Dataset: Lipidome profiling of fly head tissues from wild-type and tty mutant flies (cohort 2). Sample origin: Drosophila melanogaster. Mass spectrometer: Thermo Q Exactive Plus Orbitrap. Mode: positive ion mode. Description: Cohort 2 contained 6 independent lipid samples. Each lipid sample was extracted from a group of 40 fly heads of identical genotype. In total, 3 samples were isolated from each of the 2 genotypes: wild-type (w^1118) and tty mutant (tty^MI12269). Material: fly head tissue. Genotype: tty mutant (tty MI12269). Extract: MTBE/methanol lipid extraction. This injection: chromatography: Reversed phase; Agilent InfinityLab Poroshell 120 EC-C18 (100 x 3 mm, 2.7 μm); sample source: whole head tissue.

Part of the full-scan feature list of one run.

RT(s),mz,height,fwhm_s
653,735.487,4.2e5,11
653,345.299,3.3e5,12
653,539.348,2.7e5,10
653,959.669,2.6e5,7
653,479.329,1.8e5,10
653,746.979,1.6e5,3
653,379.335,1.4e5,8
653,782.561,1.3e5,12
653,551.337,1.3e5,13
653,378.357,1.2e5,10
653,528.282,1.1e5,19
653,519.325,1.1e5,8
653,637.274,1.1e5,4
653,548.347,1.0e5,6
654,451.337,2.2e5,13
654,487.819,2.0e5,8
654,735.989,1.8e5,13
654,899.503,1.5e5,24
654,595.314,1.4e5,7
654,508.298,1.3e5,12
654,397.346,1.1e5,12
654,1002.630,1.1e5,15
654,947.674,1.1e5,10
654,1083.620,1.0e5,7
654,990.635,1.0e5,11
654,827.544,1.2e5,6
654,468.670,1.2e5,5
654,383.255,1.1e5,8
654,468.026,1.1e5,12
655,757.469,1.8e5,15
655,429.264,1.1e5,4
655,361.330,1.0e5,12
655,523.360,2.4e5,12
655,471.271,1.3e5,9
655,676.314,1.0e5,13
655,431.383,1.0e5,7
656,368.285,2.7e5,10
656,411.250,1.7e5,8
656,572.317,1.2e5,16
656,738.535,1.1e5,11
657,473.429,1.7e5,8
658,802.551,4.9e5,11
658,533.504,1.6e5,16
658,742.566,1.1e5,12
658,362.326,1.9e5,13
658,514.315,1.4e5,8
658,482.420,1.1e5,12
658,581.413,1.1e5,10
659,494.360,2.5e5,12
659,355.284,4.1e5,13
660,780.538,4.0e5,13
660,390.321,2.9e5,13
660,786.531,1.8e5,7
660,681.503,1.5e5,4
661,337.270,1.6e5,10
661,923.637,1.1e5,10
661,327.218,3.9e5,11
661,565.364,3.0e5,10
661,323.255,2.1e5,12
661,483.200,1.8e5,18
661,363.274,1.3e5,10
661,621.425,1.1e5,6
662,814.530,2.5e5,8
662,380.218,2.3e5,10
662,424.263,1.8e5,12
662,379.251,4.6e5,48
662,335.166,3.9e5,12
662,599.434,3.0e5,10
662,759.027,2.9e5,15
662,419.170,2.2e5,12
662,649.457,1.5e5,10
662,543.382,1.4e5,9
662,499.172,1.1e5,17
663,417.169,3.0e5,14
663,566.367,1.1e5,9
663,320.206,2.7e5,19
663,685.425,1.5e5,12
663,449.302,1.5e5,11
664,379.215,8.7e5,11
664,445.277,3.9e5,14
664,363.237,3.9e5,11
664,758.525,3.4e5,15
664,319.194,3.3e5,11
664,637.388,2.7e5,10
664,489.217,2.7e5,18
664,703.419,2.3e5,10
664,687.442,1.8e5,11
664,639.388,1.6e5,10
664,719.391,1.6e5,9
664,395.188,1.5e5,11
664,385.219,1.4e5,10
664,815.533,1.3e5,9
664,369.218,1.3e5,12
664,929.655,1.3e5,9
664,710.439,1.1e5,12
664,643.407,1.0e5,10
664,403.230,1.0e5,22
665,423.188,1.4e5,11
665,321.201,1.2e5,18
665,531.488,6.4e5,13
